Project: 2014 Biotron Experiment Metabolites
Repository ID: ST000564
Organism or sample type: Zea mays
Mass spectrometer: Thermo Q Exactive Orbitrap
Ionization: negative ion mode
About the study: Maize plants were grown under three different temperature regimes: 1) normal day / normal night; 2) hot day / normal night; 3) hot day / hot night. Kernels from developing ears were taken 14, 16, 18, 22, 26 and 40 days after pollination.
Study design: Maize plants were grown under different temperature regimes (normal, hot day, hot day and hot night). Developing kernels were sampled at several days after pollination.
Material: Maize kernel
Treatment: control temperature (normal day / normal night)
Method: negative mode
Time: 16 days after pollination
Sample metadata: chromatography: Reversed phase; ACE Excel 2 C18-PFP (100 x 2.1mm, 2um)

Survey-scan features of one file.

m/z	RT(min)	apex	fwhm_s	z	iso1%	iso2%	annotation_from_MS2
608.3170	13.84	1.1e6	8	1	28	6
561.3267	13.85	7.4e5	5	1	34	6
409.0357	13.87	2.7e6	9	1	22	9
293.1797	13.90	3.6e6	8	1	16	4
361.1651	13.90	3.6e5	8	1	17	4
566.3465	14.04	5.1e5	8	1	37	8	LPC 18:1, C26H52NO7P [M+HCOO]-
221.1547	14.09	4.4e6	5	1	15	1
325.1837	14.11	9.2e5	31	1	20	-
337.2055	14.29	8.3e5	5	1	19	68
425.1074	14.32	1.0e6	7	1	38	14
233.1542	14.32	6.0e5	6	1	15	-
381.2307	14.43	4.7e5	6	1	21	-
985.6106	14.45	4.9e5	34	-	-	-
307.1946	14.45	3.8e5	6	1	18	3
295.2280	14.73	8.8e5	7	1	20	-
447.2521	14.75	9.5e5	25	-	-	-
833.5220	14.94	1.2e6	65	1	48	-
826.5589	14.94	7.5e5	186	-	-	-
311.2015	14.96	9.4e5	5	1	21	3
321.2101	14.99	4.2e5	7	1	17	3
827.5625	15.14	3.9e5	187	-	-	-
250.1452	15.34	6.6e5	5	1	17	2
961.6101	15.39	4.0e6	31	1	57	19
295.2280	15.52	3.9e5	8	1	18	-
987.6241	15.74	9.5e5	27	1	59	21
809.5162	15.86	3.6e5	98	1	47	-	PI 32:0, C41H79O13P [M-H]-
857.5152	15.86	3.6e5	25	1	46	-	PI 36:4, C45H79O13P [M-H]-
835.5346	15.99	5.2e5	100	1	43	-	PI 34:1, C43H81O13P [M-H]-
983.5887	16.07	9.2e5	13	1	60	22
831.5060	16.21	5.2e5	26	1	54	-	PI 34:3, C43H77O13P [M-H]-
621.4393	16.62	5.0e5	12	1	41	10
132.8677	16.84	4.0e5	175	-	-	-
738.5111	16.88	9.8e5	14	1	49	14	PE 36:4, C41H74NO8P [M-H]-
129.9756	16.90	3.9e5	74	-	-	-
111.0199	16.91	4.5e5	172	-	-	-
106.0408	17.01	5.3e7	2	-	-	-
130.0410	17.01	6.1e6	6	-	-	-
109.0408	17.01	4.2e6	2	-	-	-
120.0566	17.01	3.9e6	2	-	-	-
91.0297	17.01	2.8e6	6	-	-	-
107.0250	17.01	2.2e6	4	-	-	-
121.0409	17.01	1.9e6	4	-	-	-
119.0252	17.01	1.8e6	5	-	-	-
124.0514	17.01	1.7e6	2	-	-	-
82.0406	17.01	1.6e6	3	-	-	-
136.0514	17.01	1.6e6	2	-	-	-
148.0520	17.01	1.4e6	2	-	-	-
171.0678	17.01	1.3e6	2	-	-	-
147.0675	17.01	1.1e6	3	-	-	-
123.0563	17.01	7.8e5	4	-	-	-
117.0457	17.01	6.9e5	5	-	-	-
163.0626	17.01	6.7e5	2	-	-	-
146.0721	17.01	6.6e5	2	-	-	-
125.0354	17.01	5.8e5	6	-	-	-
175.0625	17.01	4.4e5	2	-	-	-
162.0669	17.01	4.0e5	4	-	-	-
98.0245	17.01	3.6e5	3	-	-	-
131.0362	17.02	9.0e6	5	1	6	-
107.0363	17.02	5.5e6	4	-	-	-
145.0517	17.02	4.8e6	5	-	-	-
122.0359	17.02	4.0e6	6	-	-	-
110.0357	17.02	3.7e6	4	1	4	-
134.0361	17.02	2.7e6	4	-	-	-
157.0519	17.02	2.7e6	5	-	-	-
108.0202	17.02	2.4e6	4	1	4	12
141.0205	17.02	2.4e6	6	-	-	-
133.0517	17.02	2.3e6	5	-	-	-
143.0365	17.02	2.1e6	6	-	-	-
155.0361	17.02	1.6e6	6	-	-	-
158.0472	17.02	1.4e6	4	-	-	-
142.0406	17.02	1.2e6	6	-	-	-
156.0315	17.02	1.2e6	5	-	-	-
132.0205	17.02	1.2e6	4	1	4	-
118.0046	17.02	1.1e6	5	1	4	-
95.0246	17.02	1.1e6	6	-	-	-
159.0677	17.02	1.1e6	4	-	-	-
170.0474	17.02	1.0e6	6	-	-	-
142.0157	17.02	9.9e5	4	1	7	-
172.0632	17.02	9.1e5	4	-	-	-
147.0311	17.02	8.3e5	4	-	-	-
149.0469	17.02	8.1e5	4	-	-	-
161.0461	17.02	7.7e5	6	-	-	-
169.0516	17.02	7.3e5	7	-	-	-
135.0314	17.02	7.1e5	3	-	-	-
159.0309	17.02	6.7e5	5	-	-	-
146.0470	17.02	6.4e5	4	-	-	-
182.0471	17.02	5.8e5	5	-	-	-
144.0200	17.02	5.6e5	5	-	-	-
144.0315	17.02	4.9e5	5	-	-	-
167.0361	17.02	4.7e5	6	-	-	-
168.0317	17.02	4.5e5	6	-	-	-
124.0153	17.02	4.2e5	3	-	-	-
123.0312	17.02	4.0e5	3	-	-	-
160.0631	17.02	3.7e5	4	-	-	-
181.0520	17.02	3.7e5	6	-	-	-
174.0420	17.02	3.6e5	3	-	-	-
83.0245	17.03	1.5e7	4	1	3	-
116.0255	17.03	9.3e6	6	1	6	3
92.0250	17.03	7.8e6	6	1	4	-
90.0094	17.03	5.6e6	6	1	4	-
117.0205	17.03	5.3e6	6	1	5	-
120.0204	17.03	2.3e6	10	1	5	7
103.0174	17.03	1.9e6	6	-	-	-
144.0438	17.03	1.9e6	6	-	-	-
104.0251	17.03	1.7e6	6	1	6	-
121.0281	17.03	1.4e6	6	-	-	-
93.0091	17.03	1.3e6	6	1	5	-
129.0335	17.03	1.3e6	6	-	-	-
130.0283	17.03	1.2e6	6	-	-	-
114.0098	17.03	1.2e6	6	1	7	-
119.0362	17.03	9.4e5	6	-	-	-
128.0254	17.03	9.1e5	6	1	8	-
140.0256	17.03	8.3e5	6	-	-	-
128.0130	17.03	7.2e5	6	-	-	-
132.0319	17.03	6.1e5	5	-	-	-
184.0630	17.03	5.5e5	5	-	-	-
142.0286	17.03	5.5e5	6	-	-	-
104.0128	17.03	5.3e5	6	-	-	-
99.0195	17.03	5.2e5	4	-	-	-
79.0169	17.03	5.1e5	6	-	-	-
80.0009	17.03	5.0e5	6	-	-	-
154.0286	17.03	4.6e5	6	-	-	-
80.0247	17.03	4.6e5	5	-	-	-
158.0598	17.03	4.4e5	6	-	-	-
150.0308	17.03	4.2e5	5	-	-	-
159.0551	17.03	3.8e5	3	-	-	-
134.0596	17.03	3.7e5	6	-	-	-
169.0396	17.03	3.5e5	5	-	-	-
96.0325	17.03	3.4e5	6	-	-	-
93.0200	17.03	3.4e5	5	-	-	-
89.0142	17.05	2.6e6	6	1	6	9
105.0330	17.05	2.1e6	6	-	-	-
119.0485	17.05	1.7e6	9	1	7	3
117.0331	17.05	9.7e5	6	-	-	-
124.0277	17.05	9.1e5	6	1	5	-
120.0441	17.05	8.5e5	10	1	6	-
113.0146	17.05	4.3e5	6	-	-	-
168.0441	17.05	3.7e5	6	-	-	-
127.0175	17.05	3.5e5	6	-	-	-
80.9161	17.07	6.3e5	11	-	-	-
78.9183	17.07	5.9e5	11	-	-	-
79.0295	17.08	6.6e5	7	1	4	-
88.0062	17.08	3.4e5	5	-	-	-
